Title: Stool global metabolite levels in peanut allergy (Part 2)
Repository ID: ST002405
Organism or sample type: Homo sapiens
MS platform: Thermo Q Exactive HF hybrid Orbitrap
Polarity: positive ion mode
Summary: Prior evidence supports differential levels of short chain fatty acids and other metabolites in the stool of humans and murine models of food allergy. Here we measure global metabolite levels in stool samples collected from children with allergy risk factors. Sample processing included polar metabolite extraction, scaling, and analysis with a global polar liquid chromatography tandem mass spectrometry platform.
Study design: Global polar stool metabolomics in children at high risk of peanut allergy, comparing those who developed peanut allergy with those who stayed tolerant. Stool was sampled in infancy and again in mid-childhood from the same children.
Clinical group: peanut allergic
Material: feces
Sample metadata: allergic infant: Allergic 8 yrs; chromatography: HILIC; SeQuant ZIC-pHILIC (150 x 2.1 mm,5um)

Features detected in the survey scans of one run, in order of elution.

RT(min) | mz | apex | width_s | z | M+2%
11.77 | 266.107 | 5.7e5 | 17 | 1 | -
11.77 | 270.132 | 4.3e5 | 20 | 1 | -
11.77 | 118.063 | 3.9e5 | 6 | - | -
11.77 | 118.109 | 3.6e5 | 9 | - | -
11.77 | 148.490 | 2.9e5 | 12 | - | -
11.77 | 250.163 | 2.8e5 | 15 | - | -
11.77 | 148.083 | 2.3e5 | 8 | - | -
11.77 | 134.081 | 2.3e5 | 12 | - | -
11.77 | 117.066 | 2.1e5 | 10 | - | -
11.77 | 147.667 | 2.1e5 | 15 | - | -
11.77 | 259.091 | 1.9e5 | 9 | - | -
11.77 | 105.074 | 1.8e5 | 8 | - | -
11.77 | 285.144 | 1.4e5 | 19 | - | -
11.77 | 148.038 | 1.4e5 | 17 | - | -
11.77 | 148.085 | 1.2e5 | 10 | - | -
11.77 | 333.059 | 1.2e5 | 11 | - | -
11.77 | 148.020 | 1.2e5 | 11 | - | -
11.79 | 248.114 | 4.8e5 | 15 | - | -
11.79 | 91.059 | 3.8e5 | 10 | - | -
11.79 | 270.135 | 3.3e5 | 20 | 1 | -
11.79 | 175.028 | 2.4e5 | 21 | - | -
11.79 | 250.166 | 2.4e5 | 15 | - | -
11.79 | 130.077 | 1.6e5 | 12 | - | -
11.82 | 276.162 | 3.0e5 | 12 | - | -
11.82 | 192.025 | 2.3e5 | 11 | - | -
11.82 | 72.045 | 1.4e5 | 14 | - | -
11.82 | 292.140 | 1.3e5 | 30 | - | -
11.84 | 118.065 | 7.5e5 | 7 | 1 | -
11.84 | 229.083 | 5.2e5 | 12 | - | -
11.84 | 135.102 | 3.7e5 | 10 | - | -
11.84 | 322.151 | 3.0e5 | 21 | 1 | -
11.84 | 222.079 | 1.2e5 | 6 | - | -
11.87 | 229.081 | 6.4e5 | 15 | - | -
11.87 | 101.079 | 6.2e5 | 5 | - | -
11.87 | 322.148 | 4.7e5 | 21 | - | -
11.87 | 189.124 | 4.3e5 | 4 | - | -
11.87 | 118.040 | 2.4e5 | 11 | - | -
11.87 | 144.102 | 2.1e5 | 12 | - | -
11.87 | 301.141 | 1.4e5 | 7 | - | -
11.87 | 261.144 | 1.4e5 | 10 | - | -
11.87 | 196.082 | 1.4e5 | 9 | - | -
11.87 | 173.092 | 1.4e5 | 13 | - | -
11.87 | 149.117 | 1.2e5 | 27 | - | -
11.87 | 247.092 | 1.1e5 | 4 | - | -
11.87 | 304.113 | 1.1e5 | 13 | - | -
11.87 | 315.157 | 1.1e5 | 7 | - | -
11.89 | 212.054 | 6.7e5 | 17 | 1 | -
11.89 | 258.154 | 2.8e5 | 17 | - | -
11.89 | 176.056 | 2.6e5 | 15 | - | -
11.89 | 278.124 | 2.3e5 | 18 | - | -
11.89 | 169.098 | 2.0e5 | 15 | - | -
11.89 | 256.080 | 1.8e5 | 10 | - | -
11.89 | 162.113 | 1.5e5 | 7 | - | -
11.89 | 214.092 | 1.3e5 | 16 | - | -
11.89 | 180.123 | 1.2e5 | 11 | - | -
11.91 | 329.172 | 5.5e5 | 20 | - | -
11.91 | 117.782 | 4.0e5 | 10 | 3 | -
11.91 | 434.187 | 3.6e5 | 19 | - | -
11.91 | 118.392 | 3.5e5 | 10 | - | -
11.91 | 83.050 | 2.8e5 | 10 | - | -
11.91 | 434.191 | 2.7e5 | 14 | - | -
11.91 | 258.157 | 2.3e5 | 15 | - | -
11.91 | 262.127 | 2.2e5 | 16 | - | -
11.91 | 142.087 | 2.2e5 | 7 | - | -
11.91 | 278.122 | 2.1e5 | 22 | - | -
11.91 | 162.077 | 1.8e5 | 9 | - | -
11.91 | 269.187 | 1.6e5 | 13 | - | -
11.91 | 118.368 | 1.5e5 | 7 | - | -
11.91 | 100.094 | 1.5e5 | 13 | - | -
11.91 | 82.066 | 1.3e5 | 25 | - | -
11.91 | 204.087 | 1.3e5 | 5 | - | -
11.94 | 119.084 | 7.5e5 | 17 | - | -
11.94 | 118.133 | 2.9e5 | 17 | - | -
11.94 | 203.113 | 1.9e5 | 12 | - | -
11.94 | 355.148 | 1.1e5 | 12 | - | -
11.96 | 118.040 | 2.9e5 | 12 | - | -
11.96 | 118.073 | 2.5e5 | 12 | - | -
11.96 | 117.806 | 1.8e5 | 14 | - | -
11.96 | 104.090 | 1.2e5 | 9 | - | -
11.98 | 147.077 | 3.2e5 | 11 | - | -
11.98 | 118.101 | 2.9e5 | 8 | - | -
11.98 | 118.072 | 2.4e5 | 19 | - | -
11.98 | 166.087 | 1.8e5 | 13 | - | -
11.98 | 300.142 | 1.5e5 | 13 | - | -
11.98 | 149.045 | 1.4e5 | 14 | - | -
11.98 | 128.071 | 1.2e5 | 11 | - | -
12.00 | 118.061 | 3.9e5 | 4 | - | -
12.00 | 139.056 | 2.7e5 | 9 | - | -
12.00 | 203.115 | 2.1e5 | 11 | - | -
12.00 | 74.024 | 1.9e5 | 14 | - | -
12.00 | 117.783 | 1.8e5 | 22 | - | -
12.00 | 178.008 | 1.8e5 | 4 | - | -
12.00 | 118.391 | 1.5e5 | 18 | - | -
12.00 | 142.087 | 1.4e5 | 11 | - | -
12.00 | 171.027 | 1.3e5 | 17 | - | -
12.00 | 269.184 | 1.2e5 | 20 | - | -
12.02 | 329.175 | 3.2e5 | 14 | - | -
12.02 | 150.076 | 1.7e5 | 8 | - | -
12.02 | 175.107 | 1.5e5 | 6 | - | -
12.02 | 300.145 | 1.2e5 | 14 | - | -
12.04 | 116.035 | 2.4e5 | 10 | - | -
12.04 | 260.122 | 2.3e5 | 10 | - | -
12.04 | 76.052 | 2.1e5 | 15 | - | -
12.04 | 266.125 | 1.7e5 | 17 | - | -
12.04 | 118.041 | 1.6e5 | 14 | - | -
12.04 | 248.123 | 1.3e5 | 13 | - | -
12.04 | 162.077 | 1.3e5 | 6 | - | -
12.04 | 83.050 | 1.2e5 | 9 | - | -
12.06 | 236.150 | 5.0e5 | 13 | - | -
12.06 | 236.148 | 4.5e5 | 15 | - | -
12.06 | 241.080 | 3.2e5 | 15 | 1 | -
12.06 | 314.180 | 1.8e5 | 24 | - | -
12.06 | 180.123 | 1.8e5 | 27 | - | -
12.06 | 156.027 | 1.5e5 | 10 | - | -
12.06 | 250.127 | 1.5e5 | 13 | - | -
12.06 | 230.187 | 1.4e5 | 20 | - | -
12.06 | 304.148 | 1.1e5 | 11 | - | -
12.08 | 114.092 | 7.5e5 | 41 | - | -
12.08 | 255.133 | 5.0e5 | 17 | 1 | -
12.08 | 365.103 | 2.6e5 | 20 | - | -
12.08 | 241.083 | 2.4e5 | 17 | 1 | -
12.08 | 178.009 | 2.4e5 | 15 | - | -
12.08 | 139.056 | 1.9e5 | 5 | - | -
12.08 | 266.122 | 1.8e5 | 13 | - | -
12.08 | 134.017 | 1.5e5 | 16 | - | -
12.08 | 157.061 | 1.1e5 | 6 | - | -
12.10 | 135.102 | 2.9e5 | 14 | - | -
12.10 | 117.067 | 2.0e5 | 11 | - | -
12.10 | 365.107 | 1.9e5 | 11 | - | -
12.13 | 255.135 | 4.7e5 | 14 | 1 | -
12.13 | 117.066 | 3.3e5 | 13 | - | -
12.13 | 219.096 | 2.5e5 | 23 | - | -
12.13 | 150.077 | 2.3e5 | 9 | - | -
12.13 | 314.184 | 2.1e5 | 14 | - | -
12.13 | 79.044 | 1.6e5 | 16 | - | -
12.13 | 260.125 | 1.4e5 | 14 | - | -
12.13 | 230.185 | 1.2e5 | 13 | - | -
12.15 | 156.077 | 6.7e5 | 14 | - | -
12.15 | 175.108 | 3.9e5 | 10 | - | -
12.15 | 165.088 | 2.3e5 | 27 | - | -
12.15 | 268.139 | 2.0e5 | 15 | - | -
12.17 | 176.057 | 7.3e5 | 15 | - | -
12.17 | 144.983 | 3.7e5 | 22 | - | -
12.17 | 219.098 | 3.0e5 | 17 | - | -
12.17 | 70.066 | 2.8e5 | 7 | - | -
12.17 | 276.168 | 2.5e5 | 13 | - | -
12.17 | 268.142 | 2.0e5 | 15 | - | -
12.17 | 164.092 | 1.9e5 | 9 | - | -
12.17 | 180.086 | 1.5e5 | 17 | - | -
12.17 | 146.981 | 1.4e5 | 24 | - | -
12.17 | 293.183 | 1.3e5 | 14 | - | -
12.17 | 182.045 | 1.2e5 | 17 | - | -
12.17 | 162.113 | 1.1e5 | 11 | - | -
12.19 | 134.081 | 5.5e5 | 11 | - | -
12.19 | 135.102 | 4.1e5 | 9 | - | -
12.19 | 280.140 | 2.3e5 | 15 | - | -
12.19 | 280.138 | 2.2e5 | 23 | - | -
12.19 | 276.165 | 2.2e5 | 17 | - | -
12.19 | 141.066 | 2.2e5 | 18 | - | -
12.19 | 293.180 | 1.7e5 | 14 | - | -
12.19 | 115.087 | 1.6e5 | 5 | - | -
12.19 | 74.061 | 1.3e5 | 14 | - | -
12.19 | 234.078 | 1.1e5 | 11 | - | -
12.19 | 76.028 | 1.1e5 | 16 | - | -
12.21 | 176.659 | 2.3e5 | 11 | - | -
12.21 | 158.045 | 2.2e5 | 9 | - | -
12.24 | 159.112 | 2.9e5 | 9 | - | -
12.24 | 176.018 | 2.4e5 | 14 | - | -
12.24 | 259.139 | 2.1e5 | 22 | - | -
12.24 | 170.166 | 1.2e5 | 10 | - | -
12.24 | 212.176 | 1.2e5 | 25 | - | -
12.24 | 90.092 | 1.2e5 | 17 | - | -
12.26 | 199.088 | 6.3e5 | 9 | - | -
12.26 | 242.103 | 4.8e5 | 14 | 1 | -
12.26 | 114.055 | 3.2e5 | 20 | - | -
12.26 | 259.141 | 2.5e5 | 14 | - | -
12.26 | 166.087 | 2.2e5 | 103 | - | -
12.26 | 150.113 | 2.1e5 | 24 | - | -
12.26 | 368.143 | 2.1e5 | 18 | - | -
12.26 | 249.109 | 1.6e5 | 10 | - | -
12.26 | 387.188 | 1.6e5 | 9 | - | -
12.26 | 200.103 | 1.4e5 | 16 | - | -
12.26 | 208.119 | 1.1e5 | 19 | - | -
12.29 | 242.101 | 3.6e5 | 17 | 1 | -
12.29 | 352.200 | 3.6e5 | 13 | - | -
12.29 | 175.549 | 3.0e5 | 11 | - | -
12.29 | 179.070 | 2.5e5 | 16 | - | -
12.29 | 214.083 | 1.4e5 | 16 | - | -
12.29 | 175.592 | 1.4e5 | 12 | - | -
12.29 | 176.616 | 1.2e5 | 12 | - | -
12.29 | 282.155 | 1.2e5 | 6 | - | -
12.31 | 133.098 | 4.6e5 | 13 | - | -
12.31 | 169.097 | 2.8e5 | 201 | - | -
12.31 | 190.108 | 1.8e5 | 42 | - | -
12.31 | 130.098 | 1.6e5 | 16 | - | -
12.31 | 141.066 | 1.6e5 | 14 | - | -
12.31 | 180.159 | 1.5e5 | 35 | - | -
12.31 | 195.149 | 1.4e5 | 20 | - | -
12.31 | 214.081 | 1.2e5 | 14 | - | -
12.34 | 197.056 | 6.6e5 | 13 | - | -
